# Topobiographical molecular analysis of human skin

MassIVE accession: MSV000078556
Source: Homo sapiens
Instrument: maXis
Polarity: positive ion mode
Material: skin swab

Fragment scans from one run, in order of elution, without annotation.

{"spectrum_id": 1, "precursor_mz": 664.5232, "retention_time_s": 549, "peak_list": [[657.002, 37], [656.499, 92], [655.997, 97], [627.481, 30], [298.738, 24], [233.175, 39], [173.153, 100], [117.091, 46], [115.111, 48], [115.074, 24]]}

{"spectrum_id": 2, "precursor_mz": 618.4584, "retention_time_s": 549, "peak_list": [[349.259, 12], [291.216, 24], [289.237, 11], [233.174, 39], [231.195, 34], [175.133, 31], [174.156, 11], [173.154, 100], [117.091, 25], [115.112, 31]]}

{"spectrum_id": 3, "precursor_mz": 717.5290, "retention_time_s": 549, "peak_list": [[715.541, 47], [715.037, 100], [714.537, 86], [640.948, 17], [640.442, 33], [556.532, 37], [539.523, 22], [538.519, 64], [272.257, 15], [157.122, 21]]}

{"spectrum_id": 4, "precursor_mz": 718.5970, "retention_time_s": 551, "peak_list": [[717.015, 16], [640.446, 7], [557.531, 36], [556.529, 100], [538.518, 15], [284.295, 15], [267.286, 8], [266.284, 22], [254.283, 8], [206.139, 8]]}

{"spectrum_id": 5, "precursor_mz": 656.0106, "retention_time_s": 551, "peak_list": [[327.760, 24], [298.739, 31], [289.236, 17], [269.719, 45], [233.174, 34], [231.195, 41], [175.132, 18], [173.153, 100], [117.091, 20], [115.111, 36]]}

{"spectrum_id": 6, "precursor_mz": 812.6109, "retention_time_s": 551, "peak_list": [[810.619, 57], [810.118, 100], [809.617, 72], [233.174, 4], [231.196, 4], [175.133, 3], [174.154, 2], [173.154, 15], [117.091, 6], [115.112, 7]]}

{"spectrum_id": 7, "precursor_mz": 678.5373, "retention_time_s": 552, "peak_list": [[678.527, 100], [676.973, 3], [676.476, 13], [675.977, 17], [675.475, 36], [674.977, 29], [670.513, 4], [640.443, 6], [173.153, 8], [115.111, 5]]}

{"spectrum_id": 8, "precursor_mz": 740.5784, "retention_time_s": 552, "peak_list": [[725.574, 52], [724.573, 42], [669.965, 100], [669.471, 94], [563.518, 36], [562.527, 73], [262.253, 34], [233.204, 33], [233.171, 50], [175.134, 31]]}

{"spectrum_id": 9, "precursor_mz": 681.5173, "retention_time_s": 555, "peak_list": [[679.529, 38], [679.029, 100], [678.957, 5], [678.527, 81], [678.455, 9], [677.956, 9], [677.454, 5], [173.153, 10], [117.091, 4], [115.112, 5]]}

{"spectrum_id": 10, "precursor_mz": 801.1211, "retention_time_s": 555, "peak_list": [[669.971, 31], [669.473, 52], [357.279, 33], [347.276, 38], [298.739, 33], [289.233, 32], [233.174, 51], [231.196, 58], [173.154, 100], [115.111, 51]]}

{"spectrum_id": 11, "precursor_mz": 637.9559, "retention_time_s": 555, "peak_list": [[635.991, 100], [635.489, 100], [629.957, 17], [629.451, 18], [627.977, 17], [627.478, 42], [626.976, 52], [231.195, 8], [173.152, 22], [115.111, 9]]}

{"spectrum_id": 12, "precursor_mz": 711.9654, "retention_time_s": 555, "peak_list": [[711.958, 77], [688.435, 13], [686.932, 18], [686.430, 30], [677.445, 14], [670.977, 23], [670.468, 61], [669.969, 74], [669.463, 100], [227.201, 13]]}

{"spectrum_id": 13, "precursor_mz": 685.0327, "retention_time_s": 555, "peak_list": [[682.511, 29], [682.006, 58], [681.505, 100], [681.000, 26], [659.481, 11], [658.969, 18], [656.502, 28], [655.994, 28], [117.087, 11], [115.111, 12]]}

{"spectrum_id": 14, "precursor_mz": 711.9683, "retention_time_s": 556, "peak_list": [[709.032, 12], [687.933, 26], [687.434, 16], [685.962, 14], [671.463, 17], [670.973, 13], [669.966, 64], [669.462, 100], [659.986, 12], [231.193, 14]]}

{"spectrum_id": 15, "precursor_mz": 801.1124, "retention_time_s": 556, "peak_list": [[669.466, 26], [414.824, 22], [359.259, 31], [289.237, 47], [232.205, 28], [231.195, 40], [173.152, 100], [117.090, 26], [115.111, 50], [101.096, 23]]}

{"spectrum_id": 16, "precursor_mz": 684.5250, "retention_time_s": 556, "peak_list": [[683.005, 10], [682.502, 7], [682.006, 51], [681.505, 89], [681.004, 100], [656.998, 5], [656.496, 12], [655.998, 14], [173.151, 10], [117.090, 7]]}

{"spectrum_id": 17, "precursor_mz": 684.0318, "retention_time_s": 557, "peak_list": [[682.509, 19], [682.003, 30], [681.504, 83], [681.003, 100], [680.531, 7], [658.487, 6], [657.005, 15], [656.505, 15], [655.995, 14], [631.568, 5]]}

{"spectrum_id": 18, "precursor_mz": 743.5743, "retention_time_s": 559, "peak_list": [[735.043, 51], [677.456, 56], [670.469, 63], [669.961, 91], [669.463, 100], [582.552, 45], [564.536, 76], [284.294, 55], [157.122, 45], [117.091, 45]]}

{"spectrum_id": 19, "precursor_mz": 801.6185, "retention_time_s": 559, "peak_list": [[327.760, 48], [298.740, 35], [289.238, 68], [269.718, 37], [243.176, 51], [233.174, 60], [231.195, 64], [175.131, 39], [173.153, 100], [115.111, 39]]}

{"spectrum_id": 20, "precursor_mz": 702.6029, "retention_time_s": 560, "peak_list": [[670.473, 16], [669.967, 31], [669.461, 60], [542.536, 10], [541.537, 22], [540.535, 100], [523.530, 10], [522.522, 11], [266.282, 13], [256.263, 23]]}

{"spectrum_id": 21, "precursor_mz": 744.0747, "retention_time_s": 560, "peak_list": [[741.536, 27], [669.965, 56], [669.464, 100], [667.488, 28], [666.989, 18], [664.524, 21], [565.534, 21], [564.533, 46], [233.177, 35], [157.122, 50]]}

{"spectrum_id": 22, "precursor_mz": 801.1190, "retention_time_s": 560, "peak_list": [[472.862, 39], [385.802, 41], [349.251, 33], [299.240, 36], [233.176, 53], [231.195, 93], [175.132, 39], [173.154, 100], [117.089, 49], [115.111, 64]]}

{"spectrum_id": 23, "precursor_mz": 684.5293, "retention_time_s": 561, "peak_list": [[683.010, 7], [682.505, 15], [682.005, 53], [681.504, 100], [681.002, 54], [658.475, 7], [656.497, 11], [655.995, 17], [173.152, 12], [115.113, 9]]}

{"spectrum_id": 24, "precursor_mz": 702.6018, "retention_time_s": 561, "peak_list": [[669.969, 14], [669.470, 11], [542.543, 11], [541.537, 33], [540.533, 100], [522.522, 11], [284.294, 19], [266.282, 12], [256.262, 17], [254.285, 6]]}

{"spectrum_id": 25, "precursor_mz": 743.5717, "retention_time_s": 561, "peak_list": [[741.526, 23], [741.032, 26], [740.932, 22], [740.570, 19], [740.427, 19], [670.468, 38], [669.969, 76], [669.465, 100], [582.555, 20], [564.534, 33]]}

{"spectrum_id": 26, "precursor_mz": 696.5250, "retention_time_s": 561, "peak_list": [[694.533, 32], [694.033, 92], [693.531, 100], [685.517, 7], [685.020, 6], [669.962, 8], [669.462, 6], [231.191, 6], [173.153, 9], [117.091, 8]]}

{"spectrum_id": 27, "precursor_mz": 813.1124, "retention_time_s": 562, "peak_list": [[811.117, 30], [810.618, 59], [810.116, 100], [809.615, 75], [233.173, 7], [231.195, 6], [174.155, 4], [173.153, 20], [117.090, 7], [115.111, 12]]}

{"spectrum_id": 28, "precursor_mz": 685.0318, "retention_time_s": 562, "peak_list": [[682.508, 29], [682.007, 96], [681.503, 100], [681.002, 49], [658.474, 20], [655.995, 23], [269.718, 21], [231.194, 34], [173.154, 51], [115.111, 27]]}

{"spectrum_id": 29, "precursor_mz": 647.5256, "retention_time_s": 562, "peak_list": [[407.299, 14], [349.259, 16], [291.217, 17], [289.235, 11], [233.174, 26], [231.195, 44], [175.132, 23], [173.153, 100], [117.090, 36], [115.112, 27]]}

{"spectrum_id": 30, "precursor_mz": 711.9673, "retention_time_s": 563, "peak_list": [[710.021, 18], [709.552, 13], [708.049, 18], [686.956, 12], [686.428, 14], [671.469, 15], [670.972, 12], [670.466, 30], [669.968, 65], [669.466, 100]]}

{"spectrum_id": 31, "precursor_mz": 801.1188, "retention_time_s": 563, "peak_list": [[670.465, 33], [669.959, 32], [669.465, 89], [298.742, 39], [289.237, 32], [269.720, 32], [233.173, 50], [231.195, 37], [173.153, 100], [115.112, 70]]}

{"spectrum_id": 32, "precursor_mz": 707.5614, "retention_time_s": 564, "peak_list": [[705.997, 22], [705.502, 29], [704.996, 77], [704.496, 100], [703.999, 96], [670.469, 20], [669.969, 21], [669.463, 38], [307.262, 23], [173.154, 33]]}

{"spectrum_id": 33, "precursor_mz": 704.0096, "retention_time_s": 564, "peak_list": [[700.989, 19], [700.495, 49], [699.991, 60], [699.496, 20], [669.969, 100], [669.467, 93], [523.517, 22], [522.523, 40], [307.262, 49], [173.154, 51]]}

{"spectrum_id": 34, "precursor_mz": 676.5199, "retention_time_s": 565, "peak_list": [[674.977, 100], [349.256, 21], [291.216, 31], [289.236, 20], [233.174, 38], [231.196, 52], [175.132, 40], [173.154, 93], [117.091, 43], [115.111, 49]]}

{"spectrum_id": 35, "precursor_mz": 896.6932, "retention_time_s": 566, "peak_list": [[893.666, 34], [815.060, 34], [814.560, 34], [698.988, 52], [698.486, 69], [289.228, 36], [173.154, 100], [137.105, 33], [117.090, 45], [115.113, 71]]}

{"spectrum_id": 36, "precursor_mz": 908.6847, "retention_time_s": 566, "peak_list": [[699.483, 17], [698.979, 12], [698.485, 13], [586.566, 24], [585.564, 38], [584.561, 100], [566.553, 14], [285.301, 11], [284.295, 23], [266.283, 29]]}

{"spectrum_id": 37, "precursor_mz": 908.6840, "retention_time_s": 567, "peak_list": [[746.608, 8], [741.487, 10], [698.985, 18], [698.476, 19], [585.562, 27], [584.562, 100], [566.550, 24], [284.297, 15], [267.288, 10], [266.282, 24]]}

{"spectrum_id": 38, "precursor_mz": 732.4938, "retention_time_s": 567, "peak_list": [[732.499, 20], [730.545, 15], [730.039, 20], [729.537, 13], [713.976, 10], [712.978, 13], [699.490, 21], [698.990, 65], [698.485, 100], [284.292, 8]]}

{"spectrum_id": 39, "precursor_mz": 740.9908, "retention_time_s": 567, "peak_list": [[739.056, 14], [738.547, 27], [715.959, 18], [713.984, 14], [706.954, 14], [706.472, 14], [699.988, 19], [699.488, 56], [698.987, 97], [698.484, 100]]}

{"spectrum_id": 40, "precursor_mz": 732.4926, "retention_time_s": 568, "peak_list": [[730.544, 6], [730.043, 11], [729.542, 8], [715.490, 5], [713.478, 7], [699.991, 14], [699.488, 48], [698.987, 99], [698.485, 100], [685.012, 8]]}

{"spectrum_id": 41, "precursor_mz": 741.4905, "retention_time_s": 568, "peak_list": [[716.452, 12], [715.454, 10], [707.498, 8], [706.966, 8], [706.472, 14], [699.981, 8], [699.489, 21], [698.988, 52], [698.486, 100], [685.527, 11]]}

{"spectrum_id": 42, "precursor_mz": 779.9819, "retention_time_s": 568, "peak_list": [[777.537, 6], [699.993, 12], [699.490, 54], [698.989, 71], [698.487, 100], [697.509, 8], [697.008, 11], [696.510, 19], [696.004, 32], [115.110, 7]]}

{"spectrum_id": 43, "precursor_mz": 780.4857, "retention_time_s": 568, "peak_list": [[706.473, 6], [699.986, 10], [699.488, 21], [698.988, 68], [698.487, 100], [697.877, 5], [697.525, 6], [697.003, 7], [696.508, 10], [696.007, 8]]}

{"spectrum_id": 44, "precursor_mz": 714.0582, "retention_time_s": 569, "peak_list": [[711.532, 23], [711.028, 94], [710.529, 100], [710.025, 43], [687.997, 8], [686.532, 9], [686.020, 10], [685.520, 13], [685.017, 24], [117.089, 9]]}

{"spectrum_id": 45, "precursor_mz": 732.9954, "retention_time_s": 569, "peak_list": [[732.985, 32], [712.973, 21], [700.512, 12], [699.991, 29], [699.492, 43], [698.984, 95], [698.486, 100], [687.491, 12], [552.538, 23], [270.275, 13]]}

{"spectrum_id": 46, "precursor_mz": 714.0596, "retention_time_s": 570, "peak_list": [[712.036, 20], [711.529, 42], [711.028, 83], [710.527, 100], [710.027, 50], [687.491, 8], [685.514, 21], [685.011, 21], [231.197, 6], [173.153, 7]]}

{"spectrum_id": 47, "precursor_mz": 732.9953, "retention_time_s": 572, "peak_list": [[732.985, 39], [730.049, 13], [729.526, 14], [713.485, 16], [712.969, 20], [699.994, 28], [699.490, 61], [698.986, 99], [698.486, 100], [173.157, 12]]}

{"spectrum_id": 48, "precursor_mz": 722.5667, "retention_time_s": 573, "peak_list": [[720.548, 47], [719.544, 51], [714.036, 50], [687.999, 46], [686.521, 76], [686.022, 47], [685.514, 100], [685.016, 55], [173.153, 100], [115.114, 46]]}

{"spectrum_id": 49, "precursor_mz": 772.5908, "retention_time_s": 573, "peak_list": [[699.486, 38], [698.985, 63], [698.486, 100], [696.013, 29], [694.534, 24], [694.029, 27], [693.526, 51], [610.573, 28], [173.156, 29], [157.124, 40]]}

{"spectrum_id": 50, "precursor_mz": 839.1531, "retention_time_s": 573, "peak_list": [[825.423, 28], [765.772, 26], [706.475, 27], [698.480, 100], [233.176, 59], [231.202, 37], [214.155, 27], [173.153, 57], [117.091, 26], [115.111, 23]]}

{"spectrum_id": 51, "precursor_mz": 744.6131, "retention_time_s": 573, "peak_list": [[727.592, 52], [726.588, 100], [699.995, 39], [699.484, 52], [698.983, 93], [698.484, 55], [565.541, 27], [564.531, 41], [265.270, 38], [264.267, 89]]}

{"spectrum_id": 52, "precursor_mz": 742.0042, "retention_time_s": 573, "peak_list": [[727.591, 15], [726.590, 25], [716.449, 18], [706.473, 14], [699.992, 13], [699.486, 38], [698.985, 58], [698.485, 100], [546.528, 18], [264.267, 27]]}

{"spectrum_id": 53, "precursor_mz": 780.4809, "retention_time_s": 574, "peak_list": [[778.034, 7], [777.535, 5], [700.491, 6], [699.983, 12], [699.489, 41], [698.988, 64], [698.485, 100], [697.009, 9], [696.507, 19], [696.007, 18]]}

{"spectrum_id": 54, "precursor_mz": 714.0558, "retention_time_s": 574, "peak_list": [[712.031, 10], [711.528, 32], [711.029, 92], [710.526, 100], [710.024, 41], [687.498, 17], [685.516, 21], [685.018, 17], [173.153, 13], [117.089, 9]]}

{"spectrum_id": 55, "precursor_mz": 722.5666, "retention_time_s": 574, "peak_list": [[715.040, 36], [714.536, 57], [714.042, 93], [698.482, 49], [685.522, 56], [685.017, 44], [174.156, 37], [173.153, 100], [117.092, 41], [115.110, 66]]}

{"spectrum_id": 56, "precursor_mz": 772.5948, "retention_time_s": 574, "peak_list": [[770.448, 32], [769.446, 22], [699.492, 59], [698.989, 46], [698.486, 100], [696.515, 23], [696.009, 41], [694.030, 32], [693.535, 30], [157.122, 40]]}

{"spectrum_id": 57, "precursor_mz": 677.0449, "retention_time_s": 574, "peak_list": [[349.257, 18], [291.217, 27], [289.238, 24], [233.174, 24], [231.195, 57], [175.132, 28], [174.156, 16], [173.153, 100], [117.091, 37], [115.112, 29]]}

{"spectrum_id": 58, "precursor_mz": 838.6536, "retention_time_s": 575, "peak_list": [[740.956, 19], [699.483, 19], [698.988, 21], [698.488, 39], [482.370, 17], [291.209, 18], [231.193, 48], [175.131, 23], [173.153, 100], [117.091, 61]]}

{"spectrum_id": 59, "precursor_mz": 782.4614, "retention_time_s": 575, "peak_list": [[758.445, 3], [741.489, 3], [706.974, 3], [706.484, 3], [705.002, 4], [700.493, 7], [699.989, 13], [699.488, 45], [698.988, 82], [698.488, 100]]}

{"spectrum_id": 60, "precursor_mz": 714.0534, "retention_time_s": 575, "peak_list": [[711.529, 49], [711.028, 73], [710.526, 100], [710.024, 62], [685.019, 26], [289.237, 25], [269.719, 30], [231.194, 42], [173.154, 55], [115.111, 53]]}
